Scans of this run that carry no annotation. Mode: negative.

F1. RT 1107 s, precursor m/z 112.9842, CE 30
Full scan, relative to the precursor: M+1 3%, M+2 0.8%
68.9942:100 112.9848:7

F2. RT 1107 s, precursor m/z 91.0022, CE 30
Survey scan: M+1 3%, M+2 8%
54.4395:36 55.8655:40 63.4791:38 70.9000:100

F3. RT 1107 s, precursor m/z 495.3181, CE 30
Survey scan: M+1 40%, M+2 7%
414.9833:4 431.3009:100 432.3036:16 449.3137:91 450.3183:15

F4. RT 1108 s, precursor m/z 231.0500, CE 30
86.0086:5 87.0050:5 100.0248:3 101.0209:4 115.9193:2 116.9273:1 131.0123:1 147.0048:1 167.0101:1 182.9878:2 185.8742:2 186.8757:1 187.8707:5 190.9915:5 210.9992:6 213.0401:1 214.0346:1 231.0514:100

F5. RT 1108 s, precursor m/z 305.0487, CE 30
130.0150:18 131.0116:16 145.0284:24 173.0269:48 174.0243:100 175.0191:60 181.0059:17 201.0131:10 220.9829:14 243.0307:11 244.0292:13 244.9825:19 261.0436:13 262.0389:17 264.9889:17 286.0411:13 287.0395:58 288.0336:50

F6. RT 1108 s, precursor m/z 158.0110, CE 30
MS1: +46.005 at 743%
92.9947:7 102.9875:8 114.9874:13 129.0201:8 130.0165:89 131.0121:100 158.0107:22

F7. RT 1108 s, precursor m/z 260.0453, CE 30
128.0235:5 129.0198:61 130.0166:100 131.0123:30 154.9922:4 174.9969:5 216.0382:9 217.0358:28 218.0306:9 242.0350:7 243.0309:13 260.0464:8

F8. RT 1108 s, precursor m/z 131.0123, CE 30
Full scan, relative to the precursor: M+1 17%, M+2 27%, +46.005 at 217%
52.0024:56 54.9015:76 102.5816:63 131.0123:100

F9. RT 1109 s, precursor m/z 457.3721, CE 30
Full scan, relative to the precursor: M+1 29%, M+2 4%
295.2461:8 313.2573:19 331.2683:21 367.3055:9 385.3155:62 386.3147:7 457.3705:100

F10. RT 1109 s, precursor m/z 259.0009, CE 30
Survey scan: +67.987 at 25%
102.9472:12 128.0235:18 129.0197:100 130.0166:65 131.0123:8 146.9372:24 154.9914:34 174.9972:52 192.9873:5 195.0043:10 216.0386:25 217.0360:16 218.9868:7 230.9849:4 238.9922:10 241.0378:4 242.0346:15 258.9995:7

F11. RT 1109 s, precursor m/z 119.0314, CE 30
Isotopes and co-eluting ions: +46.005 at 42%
58.1033:49 71.6851:100 91.3049:58

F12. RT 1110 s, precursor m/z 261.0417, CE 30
129.0198:26 130.0166:100 131.0122:62 217.0328:16 218.0310:24 243.0307:10 244.0291:8 261.0435:9

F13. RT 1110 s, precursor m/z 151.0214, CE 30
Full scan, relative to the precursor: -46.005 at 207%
58.9935:4 104.0197:16 105.0157:100 130.0168:20 131.0122:63 132.0122:4 151.0192:8

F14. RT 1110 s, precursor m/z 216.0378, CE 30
85.0125:3 86.0087:9 87.0051:4 96.9593:2 130.0166:3 133.0090:4 139.9115:2 143.0354:11 152.9959:6 166.9917:3 170.0353:2 171.0303:38 176.9948:2 195.0068:2 197.0031:3 198.0273:4 199.0223:7 216.0384:100

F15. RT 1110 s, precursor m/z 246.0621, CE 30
86.0085:4 87.0051:4 101.0209:6 102.0036:5 130.9909:5 173.0269:17 176.9971:5 180.9876:16 200.0247:6 201.0216:25 204.9887:12 206.9874:5 217.0328:6 218.0306:9 219.0299:7 224.9971:8 226.9917:4 246.0630:100

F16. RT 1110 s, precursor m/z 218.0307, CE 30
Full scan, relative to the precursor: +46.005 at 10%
86.0084:3 87.0051:6 88.0075:1 135.0056:1 144.0313:7 145.0285:7 171.0297:3 172.0273:24 173.0224:24 200.0196:3 201.0185:1 218.0310:100

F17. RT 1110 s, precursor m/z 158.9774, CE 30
92.9948:5 102.9869:9 114.9873:12 130.0166:42 131.0122:100

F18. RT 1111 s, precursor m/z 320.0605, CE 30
130.0152:30 131.0125:48 145.0284:17 174.0240:81 175.0193:100 188.0391:50 189.0351:48 194.9862:20 214.9942:40 216.9904:19 238.9922:19 258.0453:16 276.0549:18 287.0395:16 288.0338:34 301.0520:35 302.0495:62 303.0486:20

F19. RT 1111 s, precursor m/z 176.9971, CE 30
62.9873:5 87.0051:8 88.0075:6 92.9945:94 102.0036:10 113.0006:100 130.0162:21 131.0130:58 132.0117:66 133.0061:6 141.8672:19 144.0313:6 145.0284:15 146.0108:5 147.0082:13 147.9630:12 148.9650:12 156.9909:7

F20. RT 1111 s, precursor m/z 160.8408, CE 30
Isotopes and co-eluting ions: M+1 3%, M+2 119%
57.0333:2 87.0051:2 99.0434:3 104.0195:2 105.0158:5 115.9892:1 116.9275:10 118.9647:2 120.9889:3 129.0198:1 131.0123:2 131.9834:4 132.9799:19 140.9946:2 142.9245:3 146.9592:4 158.9361:2 160.8403:100

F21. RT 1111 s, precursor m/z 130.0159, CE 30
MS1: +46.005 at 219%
71.3506:100 111.2474:65 118.2858:54

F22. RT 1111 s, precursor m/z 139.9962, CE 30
69.1385:91 69.5410:98 84.4709:100 98.9462:96

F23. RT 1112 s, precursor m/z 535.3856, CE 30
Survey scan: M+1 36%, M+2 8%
83.0509:4 94.9789:16 122.9746:5 390.9803:6 489.3792:100 490.3758:17

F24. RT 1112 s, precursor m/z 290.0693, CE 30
129.0198:7 130.0166:56 131.0123:60 143.0348:9 144.0313:67 145.0283:100 158.0466:6 159.0450:11 186.9970:26 204.9881:6 207.0044:14 228.9901:7 244.0292:8 245.0666:7 246.0630:26 247.0582:9 248.9959:7 258.0414:5

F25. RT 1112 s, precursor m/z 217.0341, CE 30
86.0085:6 87.0050:7 143.0350:4 144.0314:12 171.0304:15 172.0274:38 199.0249:2 200.0195:4 217.0328:100

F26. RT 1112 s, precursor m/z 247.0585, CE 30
87.0051:8 101.0209:10 102.0040:16 102.9997:12 130.9909:9 173.0275:42 174.0228:74 176.9971:6 184.0008:14 201.0223:56 202.0178:99 206.9846:10 217.0328:9 218.0312:19 219.0274:15 220.0298:15 226.9917:11 247.0582:100

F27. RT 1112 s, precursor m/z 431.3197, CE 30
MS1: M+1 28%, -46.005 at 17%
71.8985:60 90.9320:53 100.1093:28 144.8728:32 207.7919:30 218.0585:35 240.0012:30 243.0056:41 306.9795:39 325.1829:100 367.4059:38

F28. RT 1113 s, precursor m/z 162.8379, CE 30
61.0087:2 68.9942:1 81.9964:1 88.0075:2 89.0034:7 92.9938:5 99.0032:1 102.0036:1 104.0336:1 107.1411:1 116.9993:2 118.9906:25 130.0166:4 131.0124:8 142.9913:9 144.0313:5 145.0284:2 162.8379:100

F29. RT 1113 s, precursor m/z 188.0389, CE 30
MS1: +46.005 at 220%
54.0417:19 57.9968:45 58.9931:54 78.8988:20 83.0487:23 92.9947:31 94.0792:19 100.9528:100 116.9945:27 123.0057:29 125.0958:23 141.8672:69 143.8643:35 145.0069:23 166.9917:32

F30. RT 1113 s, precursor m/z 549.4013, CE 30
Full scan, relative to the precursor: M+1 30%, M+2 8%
60.6272:22 70.6037:70 72.6633:21 94.3125:22 97.7226:26 100.3673:24 123.7401:22 160.1325:28 503.3926:100 514.5107:31

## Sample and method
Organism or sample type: Homo sapiens
Mass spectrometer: Agilent 6545 QTOF
Run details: material: breast cancer cells; genotype: KDM2B knockdown (shKDM2B); extract: 80% methanol; strain: MDA-MB-231; chromatography: Reversed phase; Agilent InfityLab Poroshell 120 SB-C18 (100 x 2.1mm, 2.7um)
Title: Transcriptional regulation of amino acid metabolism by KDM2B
